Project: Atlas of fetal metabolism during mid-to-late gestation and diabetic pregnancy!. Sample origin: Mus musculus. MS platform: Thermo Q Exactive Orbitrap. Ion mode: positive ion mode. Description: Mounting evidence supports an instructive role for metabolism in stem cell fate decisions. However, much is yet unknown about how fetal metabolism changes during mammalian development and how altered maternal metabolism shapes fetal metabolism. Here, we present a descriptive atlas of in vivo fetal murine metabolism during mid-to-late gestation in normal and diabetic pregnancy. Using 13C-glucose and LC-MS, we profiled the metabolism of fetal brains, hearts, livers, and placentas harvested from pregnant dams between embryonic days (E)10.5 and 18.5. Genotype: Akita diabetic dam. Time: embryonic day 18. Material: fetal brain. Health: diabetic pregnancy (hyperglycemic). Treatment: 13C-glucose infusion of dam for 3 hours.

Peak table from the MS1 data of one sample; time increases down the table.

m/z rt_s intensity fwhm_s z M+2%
296.0983 143 2.8e4 25 - -
169.0969 143 2.7e4 48 - -
160.0966 146 1.2e5 61 - -
223.1172 146 4.3e4 42 - -
277.1181 146 3.0e4 32 - -
178.0354 146 1.6e4 122 - -
282.2722 150 1.6e5 16 - -
190.0496 150 5.9e4 51 - -
243.0971 150 5.0e4 36 - -
161.0919 150 4.9e4 45 - -
136.0214 150 4.7e4 87 - -
476.1668 150 4.1e4 29 - -
207.1238 150 4.0e4 132 - -
155.0813 150 3.0e4 45 - -
206.0845 150 3.0e4 45 - -
265.0792 150 3.0e4 36 - -
429.3139 150 2.2e4 19 - -
214.2526 150 2.2e4 29 - -
174.0582 150 2.0e4 26 - -
223.0960 150 2.0e4 97 - -
179.0474 150 1.8e4 39 - -
104.0595 150 1.5e4 13 - -
246.1696 153 1.3e5 52 - -
123.0404 153 1.2e5 16 - -
123.0584 153 8.2e4 16 - -
123.0189 153 7.9e4 29 - -
127.0502 153 6.4e4 32 - -
404.3263 153 6.3e4 19 - -
124.0524 153 5.4e4 26 - -
102.0553 153 5.1e4 33 - -
171.1375 153 2.6e4 100 - -
150.0493 153 2.2e4 32 - -
123.0614 153 2.1e4 16 - -
175.0477 153 2.0e4 22 - -
199.1075 153 2.0e4 42 - -
136.0391 153 2.0e4 26 - -
177.0657 153 1.9e4 29 - -
224.1279 153 1.8e4 36 - -
146.9802 156 1.0e5 65 - -
149.0459 156 7.4e4 39 - -
150.0582 156 5.5e4 36 - -
304.2993 156 3.6e4 39 - -
332.1847 156 2.0e4 185 - -
205.1263 156 1.6e4 39 - -
176.0374 159 1.0e5 45 - -
123.0916 159 9.2e4 26 - -
262.0236 159 7.5e4 42 - -
154.0496 159 5.3e4 32 - -
123.0203 159 4.5e4 29 - -
128.9535 159 2.2e4 81 - -
123.0479 159 1.5e4 13 - -
144.0654 162 7.8e4 71 - -
244.9971 162 1.9e4 26 - -
201.1120 162 1.8e4 116 - -
370.2329 162 1.3e4 59 - -
286.0232 162 1.2e4 13 - -
239.1057 162 1.2e4 13 - -
234.1332 166 8.8e4 65 - -
150.0384 166 5.1e4 42 - -
170.0923 166 3.7e4 42 - -
266.1383 166 1.5e4 29 - -
251.0540 166 1.4e4 33 - -
218.1020 166 1.1e4 16 - -
309.3257 169 1.7e5 52 1 -
147.0763 169 6.1e4 32 - -
235.0800 169 5.6e4 195 - -
115.0504 169 5.3e4 26 - -
142.0861 169 4.0e4 157 - -
233.1493 169 3.7e4 52 - -
297.1438 169 2.1e4 59 - -
167.0735 169 1.9e4 23 - -
281.1492 169 1.6e4 32 - -
171.1723 169 1.5e4 46 - -
130.0499 169 1.4e4 39 - -
380.0861 172 4.7e4 52 - -
259.1647 172 2.4e4 65 - -
145.0971 172 1.8e4 49 - -
280.1285 172 1.8e4 43 - -
159.0139 172 1.7e4 16 - -
509.2782 172 1.7e4 19 - -
279.1336 172 1.2e4 36 - -
280.1623 172 1.2e4 72 - -
212.0330 175 1.5e4 59 - -
252.0485 175 1.5e4 43 - -
269.1492 175 1.1e4 26 - -
295.3103 175 1.1e4 26 - -
185.0920 175 1.0e4 20 - -
212.0866 179 9.2e4 81 - -
189.1232 179 8.3e4 59 - -
271.0742 179 6.8e4 43 - -
148.1330 179 5.1e4 36 - -
154.0608 179 3.6e4 36 - -
109.0320 179 2.3e4 26 - -
123.0925 179 1.7e4 23 - -
232.0616 179 1.1e4 23 - -
95.0608 179 1.0e4 39 - -
168.0654 182 1.7e5 30 1 -
281.2946 182 1.3e5 46 - -
286.1028 182 9.6e4 36 1 -
150.0548 182 2.9e4 36 - -
377.1448 182 2.3e4 43 - -
269.1603 182 2.2e4 40 - -
204.0325 182 2.2e4 39 - -
118.1228 182 1.7e4 26 - -
386.1663 182 1.5e4 30 - -
294.1443 182 1.4e4 36 - -
308.0845 182 1.3e4 23 - -
145.9808 182 1.2e4 26 - -
438.3779 182 1.2e4 49 - -
221.0951 182 1.2e4 20 - -
394.3521 182 1.1e4 20 - -
118.0527 182 9.6e3 36 - -
164.0374 185 6.1e4 43 - -
168.1018 185 3.4e4 39 - -
282.4077 185 3.2e4 30 - -
240.1015 185 3.2e4 43 - -
305.0850 185 2.4e4 36 - -
113.0712 185 2.1e4 39 - -
229.0816 185 1.6e4 30 - -
317.1535 185 1.2e4 68 - -
151.0613 188 1.4e5 39 - -
219.1337 188 1.0e5 52 - -
312.1295 188 8.9e4 42 - -
282.2228 188 2.1e4 43 - -
180.0868 188 1.7e4 71 - -
233.0919 188 1.3e4 30 - -
430.2209 188 1.2e4 23 - -
282.3283 192 2.5e4 36 - -
259.2823 192 1.1e4 13 - -
174.1277 192 1.1e4 26 - -
232.1913 192 9.5e3 26 - -
169.0607 195 3.3e4 49 - -
254.1017 195 3.2e4 46 - -
206.0809 198 1.4e5 36 1 -
212.1782 198 9.2e4 56 - -
178.0531 198 5.8e4 52 - -
260.1601 198 4.2e4 52 - -
217.0820 198 3.6e4 52 - -
223.1075 198 3.5e4 33 - -
224.0912 198 3.4e4 49 - -
212.1325 198 2.4e4 36 - -
261.0281 198 2.3e4 42 - -
434.0379 198 2.0e4 103 - -
313.1333 198 1.7e4 33 - -
225.0900 198 1.3e4 26 - -
452.3207 198 1.2e4 36 - -
117.0660 198 1.1e4 33 - -
264.1589 198 1.0e4 45 - -
187.0963 198 9.8e3 39 - -
274.2735 198 8.6e3 23 - -
212.1293 202 1.1e5 58 - -
276.1953 202 8.0e4 286 - -
150.1123 202 5.6e4 42 - -
113.0348 202 5.2e4 30 - -
261.1204 202 5.0e4 97 - -
221.1154 202 4.6e4 46 - -
206.0480 202 4.0e4 97 - -
217.1182 202 3.6e4 62 - -
220.1032 202 3.4e4 52 - -
220.0753 202 2.5e4 32 - -
265.1753 202 2.5e4 45 - -
391.9599 202 1.9e4 62 - -
220.1000 202 1.8e4 29 - -
219.0182 202 1.8e4 39 - -
231.1431 202 1.8e4 148 - -
243.1371 202 1.7e4 68 - -
156.9983 202 1.7e4 19 - -
282.2984 202 1.6e4 46 - -
269.1003 202 1.5e4 32 - -
150.1204 202 1.5e4 110 - -
241.0927 202 1.4e4 26 - -
99.0557 202 1.3e4 65 - -
193.0017 202 1.2e4 52 - -
165.0861 205 4.2e4 46 - -
257.1124 205 3.2e4 42 - -
134.0600 205 1.2e4 16 - -
242.1392 205 1.2e4 23 - -
270.1806 205 9.9e3 46 - -
258.0733 208 1.1e5 42 - -
228.2683 208 4.9e4 46 - -
479.1911 208 3.8e4 42 - -
220.1636 208 2.8e4 20 - -
251.0772 208 2.5e4 29 - -
264.0813 208 2.2e4 39 - -
88.0220 208 1.2e4 23 - -
192.1671 208 1.2e4 67 - -
280.0897 208 9.9e3 19 - -
228.2318 211 1.6e5 52 1 -
220.0808 211 1.3e5 52 1 -
220.0320 211 1.2e5 13 1 -
220.1063 211 9.8e4 48 - -
461.2096 211 7.4e4 36 1 -
453.1868 211 6.2e4 42 - -
346.0726 211 1.9e4 39 - -
189.1484 211 1.9e4 154 - -
262.1925 211 1.8e4 42 - -
257.1684 211 1.7e4 122 - -
253.2633 211 1.3e4 36 - -
316.1499 211 1.2e4 39 - -
246.1139 215 8.2e4 49 - -
